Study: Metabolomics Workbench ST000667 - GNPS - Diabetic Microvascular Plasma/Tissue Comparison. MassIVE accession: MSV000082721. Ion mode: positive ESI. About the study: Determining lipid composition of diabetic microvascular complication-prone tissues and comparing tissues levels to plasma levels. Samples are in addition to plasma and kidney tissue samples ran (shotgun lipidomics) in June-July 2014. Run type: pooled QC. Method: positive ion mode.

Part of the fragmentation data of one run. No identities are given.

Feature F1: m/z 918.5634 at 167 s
531.2758 100
637.3044 71
581.2459 27
918.5589 25
397.1998 13
548.2962 9
388.3985 8
307.1102 8
883.3490 8
282.2775 7
119.0833 6
371.3276 5
531.3181 5
901.4069 5
531.2390 5
388.3286 4
532.2806 4
858.5125 4
856.1571 4
371.3090 3
637.3458 3
133.0657 3

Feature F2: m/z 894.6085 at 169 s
364.3437 100
347.3176 56
151.0964 29
531.2743 18
894.6101 8
433.1565 8
119.0860 2
532.2636 2
538.3020 2
592.3160 1
553.2740 1
548.2964 1
832.2902 1
133.0806 1

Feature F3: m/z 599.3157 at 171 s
531.2702 100
599.3079 93
119.0863 25
69.0470 23
397.1986 11
263.1284 10
195.0380 9
564.1501 6
133.0615 5
543.0745 4
564.1341 4
417.0269 3
411.1739 3
307.1257 3
539.2726 3
133.0794 3
59.0619 2
449.2382 2
404.9810 2
392.9883 2
207.0916 2
243.0979 2

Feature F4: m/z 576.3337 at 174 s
531.2747 100
576.3338 78
119.0859 38
464.9961 29
481.0262 24
263.1305 20
541.0596 18
559.2958 16
397.2036 12
402.9870 11
133.0641 7
378.0902 7
386.9441 6
385.9414 5
516.3132 5
510.2845 5
481.0580 5
434.1513 5
237.1709 5
433.1520 4
404.9529 4
559.0859 3

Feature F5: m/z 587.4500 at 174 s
526.2294 100
195.0331 46
527.2754 42
393.2975 29
527.2531 27
243.9700 14
59.0636 10
525.2069 8
489.3193 8
466.3382 8
526.2060 5
525.2376 5
489.2990 5
570.3581 3
59.0593 2
253.0827 2
217.0201 2

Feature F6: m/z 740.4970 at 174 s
740.4931 100
620.2092 11
616.2384 10
618.2285 8
309.2780 4
59.0623 3
723.5186 3
546.3286 2
678.2883 2
622.4079 2
553.2663 2
59.0722 1
616.2650 1
266.9983 1

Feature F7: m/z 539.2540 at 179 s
539.2544 100
159.0804 30
373.0973 20
357.0684 16
231.0769 9
175.0157 9
483.1898 8
253.1231 6
371.1026 6
107.0488 6
131.0858 5
483.1633 5
356.0732 5
281.0526 5
355.0693 4
372.0990 4
268.9950 3
225.0636 3
283.0453 3
223.0627 2
330.9216 2
270.9825 2

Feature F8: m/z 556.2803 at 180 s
373.1001 100
357.0685 76
371.1013 37
355.0701 28
372.1023 26
223.0633 24
225.0608 20
356.0705 20
283.0489 19
268.9975 14
539.2549 14
281.0507 13
539.1480 12
266.9989 11
224.0644 8
521.1357 8
299.0772 8
282.0521 6
207.0319 6
267.9987 5
209.0295 5
73.0480 4

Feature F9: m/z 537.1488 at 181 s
371.0984 100
355.0692 92
267.0015 31
223.0623 28
281.0493 17
285.0095 12
207.0329 10
481.1653 7
225.0417 6
211.0189 6
297.0811 6
341.0160 5
519.1384 5
299.0580 5
268.9754 5
73.0470 4
537.1443 4
503.1210 4
458.8794 4
372.9510 3
274.9936 2
265.0284 2

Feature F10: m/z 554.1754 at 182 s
355.0702 100
371.1012 95
223.0637 45
281.0514 34
266.9995 26
554.1751 19
207.0324 12
537.1490 10
297.0825 10
285.0094 9
299.0617 8
519.1385 7
225.0425 7
341.0171 6
445.1198 5
73.0485 4
268.9784 4
429.0891 3
503.1065 2
265.0198 2
209.0114 2
315.0928 1

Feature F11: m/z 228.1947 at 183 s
95.0866 100
175.1486 85
211.1712 66
193.1608 62
81.0720 55
67.0557 46
55.0571 32
109.1014 30
133.1013 27
83.0878 25
79.0564 22
69.0716 20
149.1324 17
149.0583 14
119.0869 12
123.1171 12
107.0873 11
211.1343 10
151.1486 10
111.0815 9
97.1023 9
91.0570 8

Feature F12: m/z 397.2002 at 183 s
397.1993 100
119.0848 73
274.9708 30
263.1352 19
256.9652 17
216.9548 16
199.1098 12
380.2181 8
133.0664 7
149.0308 5
135.0807 5
113.0592 4
234.9572 2
233.0099 2

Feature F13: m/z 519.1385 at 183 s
281.0510 100
519.1418 43
415.0381 32
326.9667 28
147.0646 25
503.1067 23
354.9267 21
336.9083 21
248.9952 20
299.0641 14
149.0437 10
221.0788 7
458.9096 3

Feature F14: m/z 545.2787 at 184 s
435.1698 100
229.0032 44
545.2786 40
183.0421 23
379.1072 10
165.0319 8
144.9434 3
361.1161 1
433.8001 1
379.0852 1

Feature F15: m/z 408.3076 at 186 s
250.1763 100
408.3081 86
221.1743 71
149.0244 70
266.1734 41
391.2830 33
406.2930 22
391.3402 21
81.0197 17
192.1365 14
195.1236 12
94.0259 11
222.1850 11
178.1230 9
362.2970 9
206.1526 8
164.1044 7
167.0326 7
236.1553 6
362.3115 6
249.1764 6
248.1663 5

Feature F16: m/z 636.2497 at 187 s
525.0167 100
541.0493 38
462.9974 37
384.9638 35
100.1097 14
601.0765 13
464.9888 12
541.0720 12
446.9635 12
543.0386 11
481.0104 9
511.9424 6
464.9576 6
636.2477 6
576.0860 5
553.2785 5
513.8489 5
469.8737 4
197.0846 4
135.0613 3
618.0056 3
404.9191 3

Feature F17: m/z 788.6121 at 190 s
788.6059 100
603.5333 12
771.5681 6
195.0346 4
728.4568 3
728.5449 3
443.2593 2
668.5228 2
444.2605 2
728.5014 2
133.0858 2
668.4988 1
309.0934 1
504.1893 1
771.6094 1
770.4954 1
684.4490 1
444.2816 1
184.0746 1
771.4313 1
177.1115 1
217.0150 1

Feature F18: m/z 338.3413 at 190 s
338.3380 100
195.0372 26
116.9623 18
321.3116 15
218.0265 12
217.0139 9
59.0638 7
149.1384 5
97.1190 4
85.1050 4
336.1844 4
321.2800 4
71.0868 3
280.0851 3
265.2508 3
59.0582 2
97.1002 2

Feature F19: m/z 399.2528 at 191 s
399.2504 100
299.1616 25
199.0762 17
341.2032 16
256.9554 12
358.2230 8
217.0188 7
338.9702 5
341.1837 5
171.0044 5
257.1164 4
339.1890 4
287.1189 3
57.0757 3
116.9722 3
59.0593 3
173.0935 2
359.1987 2
357.2194 2
357.2434 2
337.1879 2
109.1011 2

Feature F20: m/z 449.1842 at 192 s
449.1845 100
243.0208 32
117.0094 19
367.2861 19
147.0199 19
361.0894 18
417.1599 15
389.2579 11
165.0296 7
215.0825 5
331.0880 4
346.9250 3
59.0647 3
315.2224 3
129.0099 2
210.9957 2
179.0442 2
159.0278 2
116.9715 2
97.0057 1
83.0574 1
393.0606 1

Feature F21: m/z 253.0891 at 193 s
195.0358 100
116.9684 64
59.0630 44
253.0913 12
134.9783 6
114.9528 3
152.9883 3
88.9372 2
92.9330 1

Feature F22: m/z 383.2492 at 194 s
323.2244 100
341.2354 39
383.2548 19
359.2453 3
309.2089 2
322.1939 1

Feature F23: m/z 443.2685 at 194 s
323.2248 100
443.2654 46
341.2355 44
309.2112 25
383.2427 23
327.2209 16
401.2607 13
359.2523 4
279.0929 4
281.0485 3
325.2386 2
309.2331 2
324.2353 1

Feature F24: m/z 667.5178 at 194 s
667.5175 100
323.2261 43
607.4941 32
309.2105 19
341.2364 15
327.2214 8
383.2398 8
625.4990 4
219.1759 3
625.5307 2
219.1871 1
614.2241 1
415.2853 1
401.2664 1
623.5510 1
554.2544 1
383.2641 1

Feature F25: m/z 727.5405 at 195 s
667.5176 100
607.4955 21
443.2681 20
323.2246 16
383.2505 12
309.2099 11
341.2365 8
727.5405 8
327.2196 4
625.5107 2
685.5135 2
461.2780 2
401.2531 1
685.5316 1

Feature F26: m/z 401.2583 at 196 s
323.2208 100
289.0656 49
326.9639 44
341.2379 28
383.2386 24
301.1383 16
383.2856 12
343.1931 11
341.0969 11

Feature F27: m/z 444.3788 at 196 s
444.3784 100
59.0627 71
324.2284 53
342.2414 18
384.2490 18
310.2149 10
323.2245 8
402.2700 8
328.2232 7
341.2331 6
309.2155 5
360.2560 5
383.2465 4
250.1796 3
384.2885 3
310.1990 2
280.0887 1

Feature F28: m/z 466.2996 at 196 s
393.0673 100
431.2638 99
449.2856 79
466.2994 75
406.2242 45
449.1451 33
324.2428 18
424.2344 16
393.1501 15
342.2467 14
384.2209 13
406.2388 10
449.2602 5
139.1470 3
124.9975 3

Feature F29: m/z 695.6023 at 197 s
351.3082 100
695.5988 29
411.0485 14
217.0188 12
350.3058 6
59.0629 4
329.2301 3
367.3098 2
635.5118 2
635.4769 1
350.1909 1
580.5144 1
517.2579 1

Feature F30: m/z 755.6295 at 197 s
217.0198 100
755.6336 93
695.4880 75
411.2514 74
411.0641 62
411.0361 53
695.5098 43
367.2666 41
329.2444 39
695.5342 32
219.1723 30
411.3023 27
59.0660 25
410.3268 22
59.0617 7
561.3908 6

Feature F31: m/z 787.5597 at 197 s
667.5153 100
443.2648 41
787.5604 30
727.5347 28
309.2111 22
727.4348 16
443.2820 14
327.2162 10
727.4656 7
727.2777 6
727.4871 6
607.5075 5
729.4469 4
727.5706 4
309.1927 4
341.2350 3
323.2271 3
653.4875 2
635.4805 2
607.4797 2
147.0464 2
441.9804 1

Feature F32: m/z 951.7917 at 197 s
667.5170 100
891.7717 22
607.4955 20
951.7883 14
625.5109 6
327.2220 5
323.2220 5
685.5165 5
309.2104 4
341.2280 4
383.2534 2
685.5430 2
383.2310 1
323.2448 1
625.4819 1

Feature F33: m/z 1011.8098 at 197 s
667.5141 100
1011.8167 33
727.4609 25
951.6998 23
951.7978 11
727.5651 6
685.5215 5
653.4857 4
727.5314 4
907.4728 4
443.2795 4
415.2070 3
323.2118 3
607.4901 1

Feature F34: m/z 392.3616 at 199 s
59.0632 100
149.0236 66
392.3600 66
234.2029 33
150.0273 25
351.3133 23
204.1918 12
167.0378 8
250.1987 5
59.0870 5
318.3385 3
289.9814 3
271.9364 3
113.0562 3
168.0407 2
113.0660 2

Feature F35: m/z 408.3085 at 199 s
250.1767 100
221.1753 78
408.3065 56
266.1732 32
362.3014 22
149.0245 15
294.1609 13
81.0207 12
178.1190 11
206.1525 11
249.1720 11
220.1696 10
150.0896 9
391.2868 8
192.1380 7
167.0358 7
222.1789 6
94.0283 6
136.0721 5
165.1123 5
137.0785 4
122.0531 4

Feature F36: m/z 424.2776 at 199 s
323.2254 100
341.2376 29
424.2797 27
239.1503 12
237.1400 8
239.1661 6
237.1569 6
383.2441 5
89.0620 4

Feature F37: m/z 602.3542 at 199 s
602.3529 100
217.0172 16
408.3116 13
221.1758 6
219.1747 6
266.1720 5
250.1759 5
384.1866 4
362.3008 4
482.2094 2
294.1721 2
500.2340 2
166.0227 2
489.0531 2
543.3221 1
222.1782 1
236.1647 1
206.1508 1
178.1198 1
558.1898 1
500.2135 1
334.3097 1

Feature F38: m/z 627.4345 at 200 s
433.2838 100
627.4306 54
505.1909 12
523.1757 7
59.0615 5
216.1365 5
567.1702 4
567.2340 4
465.1433 4
479.1929 3
432.0628 3
507.2438 1
375.2148 1

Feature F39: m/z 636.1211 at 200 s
525.0138 100
463.0004 64
541.0377 58
636.1178 46
601.0923 43
619.0927 27
543.0401 21
618.0097 20
464.9810 15
446.9588 15
384.9489 13
480.9942 10
197.0804 9
402.9416 9
441.9966 8
601.0684 8
465.0047 8
601.0472 7
384.9612 5
441.9779 5
619.0669 4
450.9967 4

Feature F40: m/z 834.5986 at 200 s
834.5893 100
177.0899 10
635.3572 3
553.2493 3
195.0394 2
59.0615 1
730.4891 1
355.0793 1

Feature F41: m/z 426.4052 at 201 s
426.4068 100
59.0629 58
391.3542 8
123.1199 4
181.0824 3
113.1431 2

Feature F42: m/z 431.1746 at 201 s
431.1762 100
237.0842 81
195.0359 47
161.0361 32
279.1187 12
116.9689 10
324.8885 6
179.0475 5
57.0703 4
375.1096 3
319.0414 3
225.0035 2
255.0780 1
225.0158 1
143.0193 1

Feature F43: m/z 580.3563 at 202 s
195.0353 100
580.3572 19
355.0720 15
116.9664 10
184.0726 7
563.3033 6
219.1700 5
185.0767 3
460.1996 2
395.3470 2
134.9792 1
104.1094 1

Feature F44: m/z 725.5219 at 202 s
725.5186 100
195.0356 47
690.3720 27
708.3727 9
621.2252 8
717.0104 7
708.4002 7
177.1096 5
665.2085 5
665.2344 5
523.1998 4
59.0598 4
473.1261 3
699.2436 3
116.9669 3
637.3459 3
221.1414 3
133.0871 2
282.1935 2
134.9760 2
341.3471 1
89.0571 1

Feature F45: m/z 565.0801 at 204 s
371.0553 100
195.0357 27
329.0036 17
565.0776 7
310.9987 6
116.9683 3
252.9562 3
509.1787 2
353.0383 2
134.9826 2
159.0114 1
548.1450 1
476.9333 1

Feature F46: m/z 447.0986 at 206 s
195.0372 100
253.0890 46
59.0645 22
207.0281 14
387.0221 14
298.9735 12
429.0745 11
282.9741 10
341.0135 7
329.0023 6
280.9633 6
238.9532 5
415.0446 4
280.9101 3
195.0598 2
116.9713 2

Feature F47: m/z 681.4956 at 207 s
681.4908 100
607.2531 15
672.9819 15
89.0581 7
195.0307 4
679.1282 4
177.1198 3
71.0879 1
59.0623 1
58.0030 1

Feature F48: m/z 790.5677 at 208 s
790.5593 100
605.5490 24
177.0933 12
184.0746 5
684.2590 4
772.5437 3
59.0612 3
587.1216 2
677.0866 2
591.3217 1
175.1680 1
755.2114 1
154.1241 1

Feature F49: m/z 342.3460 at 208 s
59.0624 100
325.3130 15
284.2963 13
325.2252 10
180.9783 10
301.1456 8
76.0791 4
58.0699 4
195.0412 3
325.2920 3
324.3246 3
253.2218 3
58.0792 2
117.0684 1
301.0795 1
301.0966 1
71.0881 1
282.0608 1

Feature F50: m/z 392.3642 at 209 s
59.0628 100
392.3642 72
149.0233 53
150.0256 29
271.9399 16
356.3053 13
289.9530 9
256.2605 8
167.0334 7
279.0905 6
279.1529 4
163.0768 3
145.1079 3
119.0474 3
262.1511 3
98.9763 2
280.1678 1

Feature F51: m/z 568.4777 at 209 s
568.4716 100
551.4519 41
533.1812 10
359.0700 10
268.9925 9
284.2919 8
533.3921 8
299.0526 7
551.1884 6
161.0981 6
301.0547 6
358.0641 5
177.1073 5
133.0851 5
327.1896 5
89.0651 4
59.0631 4
535.1667 3
287.0089 3
285.2924 3
283.0418 3
487.9713 3

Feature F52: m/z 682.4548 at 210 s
665.3558 100
119.0846 46
665.3286 44
59.0628 33
573.1469 32
545.2534 27
531.2869 27
608.2523 24
133.0629 21
531.2668 17
411.1856 17
397.2007 12
665.2979 11
161.1035 11
59.0701 10
237.1633 8
609.2773 7
203.1065 6
389.0653 6
307.1227 5
239.0558 5
441.1825 3

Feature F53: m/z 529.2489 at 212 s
418.0363 100
529.2546 69
355.0673 61
113.0956 41
434.0603 32
329.9680 31
328.9666 26
417.1600 26
417.0336 23
433.0665 19
267.0037 19
494.1155 9
466.8757 9
434.0985 9
195.0409 8
344.0279 8
335.1310 8
73.0495 8
362.9601 6
355.1008 6
95.0852 4
59.0613 3

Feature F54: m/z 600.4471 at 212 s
600.4437 100
177.0902 47
415.2280 5
539.9316 4
133.0619 4
69.0490 3
460.9678 1

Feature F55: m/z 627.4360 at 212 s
627.4408 100
59.0625 18
175.1009 6
161.0949 2

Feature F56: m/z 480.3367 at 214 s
480.3360 100
463.3946 25
451.2943 23
371.0977 9
280.1927 8
297.0793 5
281.2035 5
281.0497 5
478.8054 5
436.2635 5
331.2198 4
355.0737 4
450.2957 4
407.2422 4
373.1059 4
239.1529 3
258.1306 3
301.1717 3
133.0855 2
429.0816 2
339.2903 2
369.0470 2

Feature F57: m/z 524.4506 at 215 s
524.4584 100
507.4246 53
489.0567 33
339.2878 25
400.9867 25
489.3893 23
451.2238 11
283.1739 9
506.3576 6
184.0677 6
161.1315 4
483.3046 4
464.2655 4
177.1104 3
355.0646 3
313.3171 3
133.0846 3
116.9683 3
89.0590 2
177.1189 2
395.1506 2
71.0903 1

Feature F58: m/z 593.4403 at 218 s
593.4389 100
576.3513 67
195.0347 33
584.9321 29
177.1148 12
133.0836 8
364.1890 6
513.4323 6
341.3431 5
184.0690 4
266.9935 4
59.0613 4
531.2023 4
89.0757 3
308.1227 3
116.9645 2
89.0623 2
355.0552 2
59.0710 1

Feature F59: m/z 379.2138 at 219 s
214.9538 100
149.0227 46
258.9492 41
217.0250 39
217.0127 27
258.9666 22
232.9668 20
154.9337 16
257.0002 15
276.9770 14
256.9704 13
319.1521 12
319.2832 12
318.9895 9
172.9439 9
274.9689 8
272.9297 8
116.9690 7
274.8952 5
274.9982 5
261.0324 5
101.0601 5

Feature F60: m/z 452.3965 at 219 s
239.1519 100
435.3654 75
271.9455 36
59.0619 21
391.9727 13
392.3220 13
133.0859 13
289.9488 12
435.1985 9
417.0839 9
177.1066 9
97.0674 9
89.0610 4
241.2219 4
195.0302 3
149.0150 3
133.0993 3
